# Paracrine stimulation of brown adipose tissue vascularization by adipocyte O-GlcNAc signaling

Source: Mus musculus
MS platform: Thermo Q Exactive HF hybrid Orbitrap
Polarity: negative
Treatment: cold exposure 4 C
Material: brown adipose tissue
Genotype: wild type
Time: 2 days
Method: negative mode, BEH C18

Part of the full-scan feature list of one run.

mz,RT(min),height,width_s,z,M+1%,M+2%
100.9336,5.41,6.8e4,7,-,-,-
99.9258,5.41,3.1e4,127,-,-,-
151.0401,5.41,2.4e4,4,-,-,-
126.9051,5.42,5.3e4,8,-,-,-
145.0507,5.43,1.9e4,4,-,-,-
377.0700,5.43,1.7e4,2,-,-,-
198.1136,5.47,4.1e4,6,1,11,-
101.0244,5.47,8.2e4,4,-,-,-
141.0922,5.48,1.3e5,2,1,8,-
145.0507,5.48,1.9e4,2,-,-,-
124.0404,5.49,6.8e4,277,-,-,-
298.0542,5.49,1.6e4,3,-,-,-
213.0768,5.50,7.0e4,3,1,11,-
213.0557,5.50,3.4e4,4,1,17,-
115.0401,5.50,2.9e4,22,-,-,-
100.9336,5.50,7.2e4,4,-,-,-
161.0456,5.53,9.5e4,7,-,-,-
183.1026,5.53,2.8e4,4,-,-,-
100.9336,5.54,7.5e4,3,-,-,-
145.0507,5.54,1.8e4,6,-,-,-
103.0401,5.55,5.4e4,6,-,-,-
101.0244,5.56,8.6e4,5,-,-,-
184.0979,5.56,4.9e4,3,-,-,-
467.1816,5.57,2.3e4,3,-,-,-
440.1625,5.57,1.6e4,3,-,-,-
327.9211,5.57,1.3e4,135,-,-,-
173.1183,5.58,2.2e4,8,-,-,-
112.9857,5.59,3.3e5,3,-,-,-
158.9786,5.60,1.1e5,20,-,-,-
100.9336,5.62,7.7e4,7,-,-,-
221.0818,5.64,2.3e5,3,1,11,-
165.0194,5.66,1.8e5,64,-,-,-
115.9208,5.66,5.7e4,79,-,-,-
145.0507,5.66,1.9e4,8,-,-,-
256.1552,5.68,1.8e4,3,-,-,-
200.1292,5.68,2.8e4,3,-,-,-
405.1699,5.68,1.3e4,2,-,-,-
100.9336,5.69,7.5e4,2,-,-,-
343.1398,5.69,4.2e4,3,1,16,-
172.0802,5.69,2.5e4,4,-,-,-
171.9470,5.69,1.5e4,205,-,-,-
100.9336,5.73,7.8e4,2,-,-,-
218.1219,5.73,7.0e4,3,1,9,-
75.0087,5.74,1.0e5,63,-,-,-
208.0614,5.76,1.8e4,3,-,-,-
145.0507,5.77,2.0e4,8,-,-,-
239.1287,5.78,2.5e4,4,-,-,-
197.1183,5.79,2.7e4,4,-,-,-
150.0020,5.81,2.0e4,6,-,-,-
241.0730,5.83,2.2e5,3,1,14,-
357.1376,5.83,2.3e4,3,-,-,-
179.0561,5.83,1.8e4,35,-,-,-
101.0244,5.85,7.9e4,2,-,-,-
191.9463,5.85,6.0e4,107,-,-,-
164.9274,5.86,4.3e4,238,-,-,-
294.1344,5.86,3.4e4,3,-,-,-
152.0354,5.87,1.6e4,5,-,-,-
145.0507,5.88,1.9e4,3,-,-,-
100.9336,5.89,8.2e4,11,-,-,-
283.0754,5.89,1.5e4,3,-,-,-
228.1603,5.89,2.3e5,3,1,12,-
229.1443,5.91,1.8e5,4,1,11,-
103.0401,5.91,5.8e4,214,-,-,-
313.1113,5.93,1.0e5,3,1,15,5
357.1376,5.94,2.1e4,3,-,-,-
335.0933,5.94,1.7e4,3,-,-,-
145.0507,5.95,2.2e4,14,-,-,-
206.0644,5.95,1.8e4,4,-,-,-
231.1600,6.00,1.6e4,3,-,-,-
197.1183,6.02,1.8e4,5,-,-,-
175.9687,6.02,1.7e4,219,-,-,-
146.9615,6.03,4.3e4,7,-,-,-
257.1756,6.03,3.5e4,5,1,13,-
148.9703,6.03,1.3e4,156,-,-,-
115.9207,6.05,6.8e4,23,-,-,-
283.1548,6.05,2.1e4,3,-,-,-
179.0561,6.07,1.7e4,19,-,-,-
301.1589,6.07,1.3e4,2,-,-,-
259.9334,6.08,2.4e4,200,-,-,-
300.9020,6.08,1.5e4,159,-,-,-
122.0248,6.09,1.5e5,172,-,-,-
75.0087,6.09,9.9e4,3,-,-,-
242.9433,6.09,8.2e4,245,1,5,-
129.9758,6.10,2.0e5,45,-,-,-
223.0282,6.12,8.4e4,3,-,-,-
241.0388,6.12,2.4e4,3,-,-,-
105.0192,6.12,1.3e4,4,-,-,-
255.1599,6.14,1.5e4,6,-,-,-
187.1340,6.15,4.2e4,4,-,-,-
185.1183,6.16,6.6e4,4,1,10,-
173.1183,6.16,4.6e4,4,-,-,-
75.0087,6.17,9.5e4,4,-,-,-
380.1574,6.18,2.1e4,3,-,-,-
152.0354,6.18,4.2e4,4,-,-,-
161.0457,6.19,1.0e5,16,-,-,-
148.9498,6.19,1.4e4,190,-,-,-
183.1027,6.24,1.9e4,6,-,-,-
284.1864,6.24,1.9e4,3,-,-,-
222.1135,6.25,2.5e4,3,-,-,-
200.1292,6.25,1.0e5,3,1,10,-
378.9184,6.25,2.5e4,142,-,-,-
75.0087,6.26,9.7e4,7,-,-,-
101.0244,6.27,8.8e4,19,-,-,-
115.9207,6.27,6.7e4,11,-,-,-
270.1707,6.27,2.0e4,3,-,-,-
282.9358,6.29,2.2e4,159,-,-,-
145.0507,6.30,2.4e4,13,-,-,-
289.0690,6.30,1.9e4,4,-,-,-
273.0435,6.30,1.5e4,3,-,-,-
129.9758,6.32,2.2e5,10,-,-,-
119.9470,6.32,1.4e5,52,-,-,-
199.1340,6.32,2.8e4,6,1,16,-
253.1443,6.32,1.5e4,4,-,-,-
231.1600,6.36,2.2e4,3,-,-,-
75.0087,6.37,9.6e4,10,-,-,-
101.0244,6.37,8.2e4,205,-,-,-
423.2313,6.37,7.6e4,3,1,19,-
229.1443,6.38,4.8e4,4,1,13,-
193.0870,6.38,2.5e4,4,-,-,-
115.9207,6.38,7.1e4,8,-,-,-
145.0507,6.39,2.2e4,5,-,-,-
201.1496,6.39,1.5e4,4,-,-,-
317.1539,6.40,2.3e4,3,-,-,-
236.0960,6.40,2.0e4,3,-,-,-
173.1183,6.41,9.4e4,3,1,9,-
224.0278,6.41,4.4e4,3,-,-,-
223.0283,6.42,3.1e5,3,1,5,8
119.9470,6.42,1.4e5,4,-,-,-
241.0388,6.42,7.7e4,3,-,-,-
371.1532,6.43,1.5e4,5,-,-,-
423.2313,6.46,7.7e4,3,1,23,-
178.1238,6.46,3.4e4,3,-,-,-
391.2309,6.46,1.3e4,3,-,-,-
145.0507,6.48,2.2e4,10,-,-,-
129.9758,6.49,2.2e5,12,-,-,-
310.9308,6.49,4.0e4,213,-,-,-
281.1157,6.49,2.3e4,3,-,-,-
165.0921,6.50,2.6e4,3,-,-,-
291.1446,6.50,1.4e4,4,-,-,-
226.9659,6.51,4.0e4,258,-,-,-
232.9145,6.51,1.8e4,181,-,-,-
188.1115,6.51,1.7e4,3,-,-,-
133.0507,6.51,1.5e4,256,-,-,-
236.0783,6.52,2.4e4,3,-,-,-
327.1271,6.53,3.4e5,4,1,14,4
349.1091,6.53,4.5e4,4,1,19,-
417.0964,6.53,1.6e4,4,-,-,-
269.1756,6.53,1.4e4,5,-,-,-
115.9207,6.54,7.0e4,10,-,-,-
211.1339,6.54,1.3e4,4,-,-,-
332.2190,6.56,1.6e4,3,-,-,-
416.8953,6.56,1.6e4,126,-,-,-
310.1634,6.57,2.7e4,3,-,-,-
349.2091,6.57,1.7e4,3,-,-,-
75.0087,6.58,1.0e5,6,-,-,-
257.1756,6.58,2.7e4,3,-,-,-
315.1811,6.58,2.3e4,3,-,-,-
253.1443,6.59,4.5e4,3,1,18,-
185.1183,6.61,1.4e5,3,1,9,-
145.0506,6.61,2.2e4,2,-,-,-
174.9561,6.63,3.5e5,11,-,-,-
315.1747,6.63,1.9e4,3,-,-,-
227.1288,6.64,1.6e5,4,1,12,-
145.0507,6.65,2.7e4,13,-,-,-
243.1599,6.66,8.6e4,3,1,14,-
255.1599,6.67,3.3e4,3,-,-,-
257.1756,6.67,1.5e4,3,-,-,-
130.0874,6.68,1.2e5,2,-,-,-
350.9233,6.68,1.9e4,148,-,-,-
218.9498,6.69,3.8e4,141,-,-,-
151.0262,6.69,1.5e4,7,-,-,-
226.1447,6.70,1.7e4,3,-,-,-
323.1862,6.70,1.5e4,3,-,-,-
225.1244,6.74,1.4e4,3,-,-,-
257.1756,6.76,2.8e4,3,-,-,-
616.2926,6.76,2.5e4,4,1,36,-
166.0510,6.76,1.4e4,4,-,-,-
299.1862,6.76,1.3e4,4,-,-,-
254.1759,6.78,2.0e4,3,-,-,-
223.1339,6.79,1.6e4,4,-,-,-
484.8823,6.79,1.3e4,111,-,-,-
174.9561,6.82,3.2e5,2,-,-,-
130.0874,6.83,1.1e5,9,-,-,-
255.1600,6.84,4.2e4,4,1,16,-
190.9550,6.85,1.3e4,87,-,-,-
286.9371,6.86,3.1e4,125,-,-,-
386.2294,6.87,2.7e4,2,-,-,-
369.2394,6.87,2.4e4,3,-,-,-
84.9907,6.90,1.8e4,139,-,-,-
239.1651,6.90,1.6e4,4,-,-,-
129.9758,6.90,2.7e5,44,-,-,-
299.1320,6.92,2.4e4,3,-,-,-
344.8959,6.92,1.4e4,79,-,-,-
325.2019,6.93,4.6e4,4,1,23,-
411.1578,6.94,3.0e4,4,1,19,32
354.9246,6.94,2.4e4,108,-,-,-
421.1867,6.95,2.3e5,3,1,22,3
100.9336,6.95,1.0e5,65,-,-,-
161.0456,6.95,1.0e5,13,-,-,-
223.0282,6.95,1.9e4,3,-,-,-
438.1769,6.95,1.7e4,3,-,-,-
197.1183,6.95,1.5e4,4,-,-,-
244.1010,6.96,1.0e5,3,-,-,-
145.0507,6.96,2.5e4,12,-,-,-
343.1584,6.96,1.7e4,3,-,-,-
255.1211,6.97,1.1e5,3,1,12,-
272.1112,6.97,3.5e4,3,-,-,-
323.1087,6.97,2.2e4,3,-,-,-
393.2282,6.98,5.3e4,3,1,27,-
165.0921,6.99,3.5e4,3,-,-,-
239.0672,7.00,2.8e4,3,-,-,-
238.1447,7.00,1.5e4,3,-,-,-
165.0194,7.02,2.9e5,84,-,-,-
329.2332,7.02,3.3e4,5,1,19,-
179.0714,7.02,1.9e4,3,-,-,-
363.1246,7.03,5.3e4,3,1,21,-
431.1120,7.03,1.9e4,3,-,-,-
166.0510,7.03,1.6e4,3,-,-,-
215.1651,7.04,2.4e4,4,-,-,-
75.0087,7.04,1.0e5,29,-,-,-
206.0570,7.04,1.7e4,3,-,-,-
211.1339,7.05,1.5e5,3,1,13,-
346.2346,7.06,2.2e4,3,-,-,-
281.1426,7.06,2.1e4,3,-,-,-
363.2247,7.06,1.9e4,3,-,-,-
288.1637,7.06,1.3e4,3,-,-,-
276.1272,7.07,1.4e4,3,-,-,-
389.2293,7.09,4.1e4,3,1,23,-
372.2391,7.09,3.7e4,3,1,20,-
362.2102,7.09,3.2e4,3,-,-,-
100.9336,7.10,1.1e5,12,-,-,-
255.1599,7.10,1.7e4,4,-,-,-
326.2336,7.10,1.3e4,4,-,-,-
329.1903,7.11,1.7e4,3,-,-,-
226.1447,7.11,1.4e4,4,-,-,-
267.1599,7.12,1.4e5,3,1,17,-
329.2332,7.12,4.5e4,6,-,-,-
374.2547,7.12,2.6e4,5,-,-,-
256.1916,7.13,3.2e4,3,-,-,-
223.0282,7.13,1.8e4,3,-,-,-
187.1340,7.14,2.4e5,2,1,10,-
208.1454,7.14,3.0e4,3,-,-,-
327.2176,7.16,2.2e4,5,-,-,-
281.1755,7.17,1.5e4,4,-,-,-
316.2078,7.17,1.4e4,2,-,-,-
389.2293,7.17,4.2e4,4,1,20,-
372.2390,7.17,3.8e4,4,1,20,-
362.2102,7.17,3.1e4,3,1,17,36
408.2027,7.17,1.5e4,3,-,-,-
391.2126,7.18,1.9e5,3,1,24,-
199.1339,7.18,3.6e4,4,-,-,-
257.1756,7.19,9.9e4,3,-,-,-
353.2333,7.21,2.4e4,3,-,-,-
185.1183,7.22,4.0e4,4,-,-,-
100.9336,7.23,1.1e5,2,-,-,-
325.2020,7.23,3.5e4,6,1,20,-
119.9470,7.24,1.7e5,67,-,-,-
213.0557,7.25,6.3e4,3,1,14,-
405.2242,7.25,5.1e4,4,1,20,-
211.1339,7.25,2.9e4,3,-,-,-
324.2180,7.25,2.6e4,4,1,15,-
378.2052,7.25,2.6e4,5,1,23,46
388.2340,7.25,2.3e4,8,1,23,-
224.1291,7.25,2.1e4,4,-,-,-
354.2285,7.25,1.8e4,6,-,-,-
257.1756,7.27,9.6e4,3,1,15,-
239.1651,7.27,2.7e4,7,1,18,-
268.1915,7.28,3.5e4,5,1,14,-
313.1478,7.29,2.8e4,3,-,-,-
121.9441,7.30,6.0e4,144,-,-,-
311.1862,7.30,4.9e4,3,1,21,-
246.1531,7.31,9.2e4,4,1,10,-
343.1584,7.31,4.1e4,4,1,19,-
314.1406,7.31,1.8e4,3,-,-,-
323.2227,7.32,6.3e4,3,1,15,-
226.1447,7.32,1.5e4,2,-,-,-
209.1183,7.33,1.4e4,4,-,-,-
221.1547,7.35,3.3e5,3,1,14,-
361.1632,7.35,2.9e5,3,1,19,-
378.1533,7.35,2.3e5,3,1,17,-
356.1714,7.35,1.4e5,3,1,18,-
130.0874,7.35,1.2e5,49,-,-,-
329.1524,7.35,1.0e5,3,1,20,31
429.1504,7.35,8.2e4,3,1,22,-
220.1466,7.35,6.2e4,3,-,-,-
73.2952,7.35,5.8e4,3,-,-,-
351.1343,7.35,5.8e4,3,1,17,33
587.3593,7.35,4.1e4,2,-,-,-
497.1375,7.35,3.1e4,4,-,-,-
213.1496,7.35,2.2e4,6,-,-,-
73.2959,7.35,1.7e4,3,-,-,-
299.1860,7.35,1.7e4,4,-,-,-
419.1217,7.35,1.6e4,4,-,-,-
446.1406,7.35,1.4e4,3,-,-,-
565.1260,7.35,1.3e4,3,-,-,-
75.0087,7.36,9.2e4,5,-,-,-
431.1709,7.36,3.2e4,3,1,29,-
309.1705,7.36,1.4e4,9,-,-,-
223.0282,7.37,6.3e4,3,-,-,-
299.0261,7.37,2.2e4,4,-,-,-
313.1478,7.38,1.1e5,3,1,13,-
297.0469,7.40,2.3e4,3,-,-,-
239.1651,7.40,8.8e4,3,1,16,-
129.9758,7.41,2.7e5,12,-,-,-
193.0870,7.41,1.7e5,4,1,12,-
254.1759,7.41,1.7e4,4,-,-,-
239.1288,7.42,2.1e5,3,1,14,-
195.1390,7.42,6.2e4,3,1,15,-
258.9421,7.42,2.0e4,89,-,-,-
241.1444,7.42,1.6e4,8,-,-,-
354.2285,7.42,1.5e4,4,-,-,-
272.1864,7.43,2.3e4,4,-,-,-
426.1451,7.44,5.7e4,3,1,20,-
325.1478,7.44,3.1e4,3,1,27,-
416.1163,7.44,2.4e4,3,-,-,-
533.3111,7.44,2.2e4,6,-,-,-
356.2441,7.45,2.4e4,4,1,23,-
177.0921,7.45,2.3e4,3,-,-,-
443.1352,7.45,2.2e4,3,-,-,-
326.9297,7.45,1.6e4,101,-,-,-
601.3279,7.46,1.4e4,5,-,-,-
355.1584,7.47,9.7e4,3,1,16,4
377.1403,7.47,1.5e4,3,-,-,-
422.9120,7.48,1.3e4,30,-,-,-
309.1706,7.51,3.3e4,3,1,19,-
227.1652,7.52,1.8e4,10,-,-,-
263.1649,7.52,1.7e4,4,-,-,-
453.2855,7.52,1.4e4,3,-,-,-
223.1338,7.53,9.4e4,3,1,13,-
420.2503,7.55,1.3e5,3,1,24,-
374.2448,7.55,6.4e4,3,1,20,-
437.2404,7.55,4.9e4,3,-,-,-
974.0091,7.55,1.5e4,3,2,101,-
387.2136,7.56,1.4e5,3,1,20,-
360.1946,7.56,9.6e4,4,1,21,31
370.2235,7.56,7.6e4,4,1,16,-
325.2020,7.56,3.9e4,4,-,-,-
278.1428,7.56,2.5e4,2,-,-,-
451.2699,7.56,2.0e4,2,-,-,-
324.2180,7.57,7.2e4,4,1,16,-
285.2068,7.58,2.7e4,8,-,-,-
355.1874,7.59,1.5e5,3,1,19,-
297.0470,7.59,6.3e4,3,-,-,-
353.2332,7.59,2.6e4,4,-,-,-
298.0463,7.59,1.4e4,2,-,-,-
343.9948,7.59,1.4e4,26,-,-,-
235.1212,7.60,1.8e5,3,1,16,-
221.1546,7.60,1.6e5,4,1,17,-
292.1916,7.60,3.7e4,3,-,-,-
343.2125,7.60,3.0e4,3,-,-,-
228.1604,7.60,2.2e4,3,-,-,-
369.1951,7.60,2.0e4,3,-,-,-
190.1085,7.60,1.8e4,8,-,-,-
239.1651,7.60,1.8e4,6,-,-,-
84.5508,7.60,1.5e4,2,-,-,-
121.0295,7.61,2.8e5,46,1,8,-
174.9561,7.61,2.7e5,29,-,-,-
215.1651,7.61,1.6e5,3,1,12,-
241.1808,7.61,1.4e5,3,1,13,-
201.1496,7.61,9.2e4,3,-,-,-
270.2072,7.61,8.9e4,3,1,18,-
96.9601,7.61,4.9e4,149,-,-,-
448.1611,7.61,3.6e4,3,1,27,-
257.1756,7.61,3.5e4,6,1,16,-
107.7946,7.61,2.3e4,3,-,-,-
206.9703,7.61,2.1e4,9,-,-,-
97.0118,7.61,2.1e4,219,-,-,-
251.1651,7.61,1.7e4,3,-,-,-
124.0074,7.61,1.4e4,9,-,-,-
553.3424,7.62,3.6e4,3,1,30,-
367.2125,7.62,2.1e4,3,-,-,-
570.3340,7.62,1.6e4,3,-,-,-
349.2020,7.62,1.4e4,6,-,-,-
239.0595,7.63,3.0e5,3,1,6,9
301.1209,7.63,1.7e5,3,1,14,-
223.0282,7.63,1.2e5,3,-,-,-
601.3277,7.63,5.8e4,4,1,30,-
240.0590,7.63,4.8e4,3,-,-,-
548.3113,7.63,1.7e4,3,-,-,-
224.0278,7.63,1.4e4,3,-,-,-
281.1367,7.64,9.4e4,3,1,12,-
166.0227,7.64,5.2e4,29,-,-,-
298.1270,7.64,2.7e4,3,-,-,-
349.1245,7.64,2.4e4,3,-,-,-
249.1494,7.65,4.0e4,4,1,15,-
133.0143,7.65,1.4e4,16,-,-,-
253.1807,7.66,2.7e4,8,-,-,-
259.1912,7.67,5.5e4,3,-,-,-
283.1912,7.67,3.0e4,3,-,-,-
329.2333,7.67,2.7e4,4,-,-,-
308.2229,7.68,1.5e4,3,-,-,-
357.1740,7.69,1.3e5,3,1,18,-
327.1635,7.70,2.2e5,3,-,-,-
327.2176,7.70,3.1e4,5,-,-,-
321.0767,7.70,2.6e4,4,-,-,-
330.1380,7.70,1.7e4,2,-,-,-
281.1367,7.71,7.0e4,3,-,-,-
369.1741,7.71,5.6e4,3,1,21,-
298.1270,7.71,2.9e4,3,-,-,-
157.1235,7.71,1.9e4,4,-,-,-
